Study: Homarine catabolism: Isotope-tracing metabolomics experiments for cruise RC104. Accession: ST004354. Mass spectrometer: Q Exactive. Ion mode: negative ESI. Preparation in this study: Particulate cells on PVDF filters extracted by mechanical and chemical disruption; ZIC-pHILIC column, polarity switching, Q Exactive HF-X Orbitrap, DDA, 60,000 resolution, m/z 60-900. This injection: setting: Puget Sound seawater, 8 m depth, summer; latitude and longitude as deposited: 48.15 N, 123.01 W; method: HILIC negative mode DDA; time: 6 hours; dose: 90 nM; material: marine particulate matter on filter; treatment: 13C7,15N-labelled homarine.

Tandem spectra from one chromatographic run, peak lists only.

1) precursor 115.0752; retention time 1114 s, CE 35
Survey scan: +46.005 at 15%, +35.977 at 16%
{"peak_mz": [59.0126, 65.0133, 71.0126, 71.0490, 73.0395, 74.9926, 76.0262, 76.0553, 89.0132, 99.9917, 112.9580, 115.0752], "rel": [4, 4, 8, 15, 26, 38, 4, 4, 11, 4, 4, 100]}

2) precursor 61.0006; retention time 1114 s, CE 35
{"peak_mz": [60.9919], "rel": [100]}

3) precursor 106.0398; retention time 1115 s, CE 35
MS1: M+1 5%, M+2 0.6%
{"peak_mz": [64.0180, 65.0133, 79.0290, 106.0399], "rel": [11, 17, 1, 100]}

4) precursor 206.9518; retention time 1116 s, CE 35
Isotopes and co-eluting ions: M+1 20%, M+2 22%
{"peak_mz": [74.9925, 132.9833, 188.9414, 206.9519], "rel": [2, 7, 1, 100]}

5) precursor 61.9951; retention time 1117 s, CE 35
{"peak_mz": [60.9919, 61.9872, 61.9952], "rel": [1, 100, 36]}

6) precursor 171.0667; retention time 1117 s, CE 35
{"peak_mz": [65.0133, 67.0289, 74.9926, 90.9701, 91.0288, 94.9794, 105.0446, 106.0398, 119.0240, 130.0400, 131.0356, 131.0812, 132.0557, 132.9833, 133.9842, 146.0351, 146.0716, 154.9589], "rel": [8, 2, 51, 11, 7, 2, 3, 4, 6, 3, 3, 2, 14, 94, 2, 12, 4, 100]}

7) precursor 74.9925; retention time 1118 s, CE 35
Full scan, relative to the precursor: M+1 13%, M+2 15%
{"peak_mz": [74.9926], "rel": [100]}

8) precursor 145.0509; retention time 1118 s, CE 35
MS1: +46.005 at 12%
{"peak_mz": [64.0180, 65.0133, 77.0132, 91.0287, 92.0242, 100.9246, 101.0596, 104.0242, 105.0321, 118.0399, 119.0239, 130.0274, 134.8840, 145.0510], "rel": [5, 6, 11, 3, 3, 2, 2, 5, 2, 100, 2, 3, 2, 44]}

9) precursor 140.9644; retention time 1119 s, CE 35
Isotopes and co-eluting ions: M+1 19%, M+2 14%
{"peak_mz": [63.9612, 74.9926, 99.0551, 114.0086], "rel": [5, 100, 4, 2]}

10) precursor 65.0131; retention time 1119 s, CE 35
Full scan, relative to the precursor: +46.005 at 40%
{"peak_mz": [64.0055, 64.9691, 65.0133], "rel": [3, 1, 100]}

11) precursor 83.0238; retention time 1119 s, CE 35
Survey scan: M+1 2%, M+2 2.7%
{"peak_mz": [56.0004, 65.0133, 65.9972, 68.0004, 83.0238], "rel": [1, 2, 1, 1, 100]}

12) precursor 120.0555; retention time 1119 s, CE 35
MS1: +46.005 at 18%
{"peak_mz": [65.0132, 65.9973, 72.9878, 73.0685, 79.0289, 93.0082, 93.0334, 94.9918, 105.0318, 120.0556], "rel": [5, 1, 1, 1, 4, 2, 1, 21, 1, 100]}

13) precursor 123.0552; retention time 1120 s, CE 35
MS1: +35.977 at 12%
{"peak_mz": [52.0180, 56.9946, 58.0286, 60.9919, 64.0181, 65.0132, 66.0086, 66.0335, 78.9969, 81.0446, 82.0285, 82.0399, 93.0445, 94.9918, 95.0125, 95.0601, 96.0442, 123.0552], "rel": [4, 12, 14, 3, 12, 19, 5, 5, 3, 96, 31, 8, 3, 6, 5, 5, 9, 100]}

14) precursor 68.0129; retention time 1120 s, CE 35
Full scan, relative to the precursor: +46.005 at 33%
{"peak_mz": [50.0024, 65.9973, 68.0130], "rel": [38, 3, 100]}

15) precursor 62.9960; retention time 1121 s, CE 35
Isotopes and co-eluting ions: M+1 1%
{"peak_mz": [62.9961], "rel": [100]}

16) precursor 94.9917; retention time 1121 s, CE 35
{"peak_mz": [58.9707, 68.0130, 76.9688, 94.9918], "rel": [2, 1, 51, 100]}

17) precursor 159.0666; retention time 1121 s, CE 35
{"peak_mz": [64.0180, 65.0133, 66.0085, 74.9925, 76.9901, 78.9176, 89.0133, 90.0085, 90.9700, 91.0288, 93.0527, 105.0447, 106.0398, 116.0244, 118.0399, 118.9409, 119.0240, 119.0478, 132.0194, 132.0556, 132.9832, 133.0396, 133.0506, 135.9818, 136.9518, 140.9645, 144.0434, 159.0667], "rel": [4, 56, 6, 60, 13, 93, 9, 7, 4, 12, 14, 5, 100, 7, 31, 30, 4, 17, 6, 60, 4, 6, 4, 4, 7, 6, 6, 82]}

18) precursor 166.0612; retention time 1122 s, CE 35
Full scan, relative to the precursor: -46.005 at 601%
{"peak_mz": [58.0286, 65.0133, 65.9974, 72.9845, 73.0649, 74.9927, 79.9561, 80.9639, 81.0446, 82.0399, 83.0238, 83.0432, 85.0394, 90.0088, 95.0239, 97.0394, 106.0400, 107.0239, 108.0556, 109.0396, 123.0554, 123.0663, 124.0506, 124.1088, 125.0347, 139.0502, 150.0080], "rel": [6, 5, 4, 4, 3, 3, 100, 7, 15, 13, 3, 4, 4, 4, 4, 18, 3, 4, 4, 7, 5, 4, 25, 3, 7, 9, 5]}

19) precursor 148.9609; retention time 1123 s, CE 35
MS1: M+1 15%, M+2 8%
{"peak_mz": [65.0132, 74.9926, 81.0446, 82.0398, 90.9701, 106.0399, 107.0238, 122.0345, 148.9609], "rel": [2, 57, 2, 1, 1, 5, 1, 1, 100]}

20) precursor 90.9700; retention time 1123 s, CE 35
{"peak_mz": [50.0024, 59.9660, 64.0180, 65.0132, 74.9895, 90.9701], "rel": [13, 2, 3, 1, 14, 100]}

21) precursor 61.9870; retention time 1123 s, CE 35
{"peak_mz": [60.9920, 61.9872, 61.9952], "rel": [1, 100, 38]}

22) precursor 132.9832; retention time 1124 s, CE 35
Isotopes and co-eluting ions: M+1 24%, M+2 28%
{"peak_mz": [64.0179, 65.0133, 67.0289, 68.0243, 68.0323, 74.9926, 81.0446, 82.0398, 91.0289, 92.0242, 92.0322, 93.0001, 105.0445, 106.0398, 115.0026, 132.9832], "rel": [1, 6, 1, 1, 1, 9, 1, 1, 6, 2, 1, 5, 1, 5, 1, 100]}

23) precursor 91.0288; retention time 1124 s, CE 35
{"peak_mz": [50.0024, 59.9661, 64.0180, 65.0134, 65.0462, 69.0808, 74.9896, 80.0641, 91.0289], "rel": [25, 3, 3, 3, 1, 2, 22, 1, 100]}

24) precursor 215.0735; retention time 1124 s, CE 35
{"peak_mz": [63.9611, 65.9570, 66.9648, 72.8764, 74.9925, 81.9518, 92.0493, 93.0527, 132.9833, 136.0229, 136.9391, 138.0386, 139.0419, 142.9964, 143.9998, 144.0081, 147.0999, 148.9609, 149.1155, 158.0072, 159.0106, 171.0193, 174.9405, 188.0824, 188.9537, 192.9511, 192.9731, 215.0736], "rel": [1, 10, 22, 1, 3, 1, 3, 3, 2, 1, 1, 3, 2, 4, 6, 5, 9, 13, 14, 2, 2, 1, 3, 1, 1, 3, 1, 100]}

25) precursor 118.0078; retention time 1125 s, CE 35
{"peak_mz": [53.9002, 64.0180, 65.0133, 65.9972, 67.0288, 69.9402, 72.9052, 76.0525, 77.0132, 90.0085, 91.0289, 94.9918, 95.9512, 103.0209, 118.0078], "rel": [3, 31, 22, 4, 4, 3, 4, 3, 12, 4, 28, 100, 15, 3, 4]}

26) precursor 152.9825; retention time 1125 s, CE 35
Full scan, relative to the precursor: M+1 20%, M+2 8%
{"peak_mz": [65.9973, 74.9926, 82.0287, 94.9919, 109.0397, 111.0189, 111.0552, 134.9596, 134.9719, 152.9826], "rel": [1, 1, 1, 2, 1, 1, 1, 1, 1, 100]}

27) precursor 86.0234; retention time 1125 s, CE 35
{"peak_mz": [53.0224, 53.0295, 69.9975, 86.0235], "rel": [4, 4, 5, 100]}

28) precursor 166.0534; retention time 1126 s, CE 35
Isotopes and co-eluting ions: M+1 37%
{"peak_mz": [58.0286, 65.0133, 67.0290, 72.8800, 72.9509, 74.9927, 79.9561, 80.9640, 81.0447, 82.0288, 82.0398, 83.0237, 97.0395, 107.0240, 108.0556, 109.0396, 123.0554, 123.0664, 124.0506, 124.0871, 125.0347, 127.0580, 128.1714, 132.0119, 136.0512, 139.0505, 166.0536], "rel": [2, 2, 2, 2, 1, 3, 50, 3, 5, 2, 6, 2, 10, 2, 2, 4, 2, 2, 14, 2, 3, 2, 1, 1, 2, 3, 100]}

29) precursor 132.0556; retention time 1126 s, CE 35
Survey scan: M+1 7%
{"peak_mz": [50.0023, 64.0180, 65.0133, 67.0289, 74.9927, 77.0132, 81.0446, 90.0167, 91.0289, 93.0001, 105.0446, 130.0403, 132.0557], "rel": [4, 6, 13, 70, 9, 4, 17, 3, 100, 4, 33, 3, 92]}

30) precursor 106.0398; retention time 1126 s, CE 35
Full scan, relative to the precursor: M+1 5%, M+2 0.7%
{"peak_mz": [64.0180, 65.0133, 79.0289, 80.9715, 106.0398], "rel": [11, 16, 1, 1, 100]}

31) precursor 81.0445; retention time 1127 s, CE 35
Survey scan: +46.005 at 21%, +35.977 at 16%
{"peak_mz": [64.0181, 65.0133, 73.9048, 81.0446], "rel": [5, 18, 1, 100]}

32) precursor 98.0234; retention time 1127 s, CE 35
{"peak_mz": [53.9198, 58.9301, 66.0085, 70.0287, 76.9190, 80.0244, 98.0235], "rel": [2, 2, 3, 3, 2, 4, 100]}

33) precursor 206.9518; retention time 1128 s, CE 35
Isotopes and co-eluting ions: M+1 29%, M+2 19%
{"peak_mz": [74.9925, 132.9833, 139.0185, 148.0512, 148.9610, 206.9519], "rel": [2, 7, 1, 1, 1, 100]}

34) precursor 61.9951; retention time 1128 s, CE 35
{"peak_mz": [60.9919, 61.9872, 61.9952], "rel": [1, 100, 37]}

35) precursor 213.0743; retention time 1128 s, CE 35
{"peak_mz": [63.9612, 64.9691, 65.9684, 66.9649, 92.0494, 93.0527, 134.0273, 136.0428, 137.0463, 141.0007, 142.0041, 146.0965, 147.0999, 148.1122, 149.1156, 156.0114, 157.0153, 213.0781], "rel": [9, 21, 1, 1, 3, 3, 1, 3, 2, 3, 5, 1, 7, 1, 11, 2, 2, 100]}

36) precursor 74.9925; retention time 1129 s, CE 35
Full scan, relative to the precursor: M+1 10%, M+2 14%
{"peak_mz": [59.9660, 74.9926], "rel": [1, 100]}

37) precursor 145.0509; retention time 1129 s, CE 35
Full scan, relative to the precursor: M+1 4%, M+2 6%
{"peak_mz": [64.0181, 65.0133, 65.0657, 69.8954, 69.9006, 69.9289, 77.0133, 90.0085, 91.0290, 104.0242, 105.0320, 118.0399, 145.0510], "rel": [7, 5, 2, 2, 2, 2, 7, 3, 4, 2, 4, 100, 44]}

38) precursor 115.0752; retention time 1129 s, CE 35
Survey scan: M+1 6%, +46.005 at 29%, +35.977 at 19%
{"peak_mz": [59.0126, 66.0028, 71.0126, 71.0490, 73.0395, 74.9926, 76.0040, 88.0180, 89.0132, 109.9539, 111.0948, 115.0753], "rel": [5, 4, 8, 11, 28, 43, 4, 5, 6, 3, 3, 100]}

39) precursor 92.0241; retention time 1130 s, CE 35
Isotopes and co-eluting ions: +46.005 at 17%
{"peak_mz": [50.0024, 65.0133, 92.0241], "rel": [9, 100, 71]}

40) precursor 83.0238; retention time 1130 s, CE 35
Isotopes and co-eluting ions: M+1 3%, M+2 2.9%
{"peak_mz": [65.0133, 83.0238], "rel": [2, 100]}

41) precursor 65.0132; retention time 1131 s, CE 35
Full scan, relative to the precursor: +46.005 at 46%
{"peak_mz": [64.0054, 65.0133], "rel": [3, 100]}

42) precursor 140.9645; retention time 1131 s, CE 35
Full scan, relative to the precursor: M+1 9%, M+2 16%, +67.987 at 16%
{"peak_mz": [63.9612, 74.9925], "rel": [5, 100]}

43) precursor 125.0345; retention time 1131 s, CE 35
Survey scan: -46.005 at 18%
{"peak_mz": [58.0286, 65.9973, 66.9306, 67.0290, 68.0131, 73.1071, 95.0241, 97.0395, 98.0235, 106.8805, 125.0344], "rel": [33, 54, 18, 68, 28, 18, 25, 25, 21, 24, 100]}

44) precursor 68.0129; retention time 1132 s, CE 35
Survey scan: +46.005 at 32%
{"peak_mz": [50.0024, 65.9973, 68.0130], "rel": [36, 3, 100]}

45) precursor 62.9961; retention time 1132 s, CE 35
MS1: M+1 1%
{"peak_mz": [62.9961], "rel": [100]}

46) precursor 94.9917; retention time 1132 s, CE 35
{"peak_mz": [58.9707, 76.9688, 94.9918], "rel": [2, 50, 100]}

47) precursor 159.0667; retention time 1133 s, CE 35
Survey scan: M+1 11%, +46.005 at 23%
{"peak_mz": [65.0133, 65.9973, 66.0085, 74.9925, 76.9901, 77.0131, 78.9176, 89.0131, 90.0085, 91.0287, 92.9659, 93.0526, 97.0648, 105.0445, 106.0398, 116.0241, 118.0399, 118.9409, 119.0477, 132.0192, 132.0556, 132.9833, 133.0396, 133.0507, 135.9814, 140.9643, 144.0430, 159.0666], "rel": [47, 5, 4, 64, 12, 5, 100, 11, 6, 13, 4, 16, 3, 4, 92, 8, 25, 24, 16, 6, 56, 6, 4, 6, 5, 5, 7, 71]}

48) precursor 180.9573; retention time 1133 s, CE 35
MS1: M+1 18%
{"peak_mz": [74.9926, 82.0399, 140.9646, 154.0402, 158.9753, 180.9574], "rel": [100, 3, 48, 2, 16, 5]}

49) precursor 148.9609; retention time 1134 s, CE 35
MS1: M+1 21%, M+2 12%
{"peak_mz": [65.0133, 65.9973, 74.9926, 75.9933, 81.0445, 106.0400, 107.0239, 121.0507, 148.9609], "rel": [2, 2, 64, 2, 2, 6, 2, 2, 100]}

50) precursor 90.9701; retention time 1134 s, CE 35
{"peak_mz": [50.0024, 59.9661, 61.9066, 64.0053, 64.0181, 69.9936, 70.0622, 74.9895, 75.9608, 90.9701], "rel": [12, 2, 1, 1, 3, 1, 1, 14, 1, 100]}

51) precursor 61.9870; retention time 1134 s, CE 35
{"peak_mz": [60.9919, 61.9871, 61.9952], "rel": [1, 100, 38]}
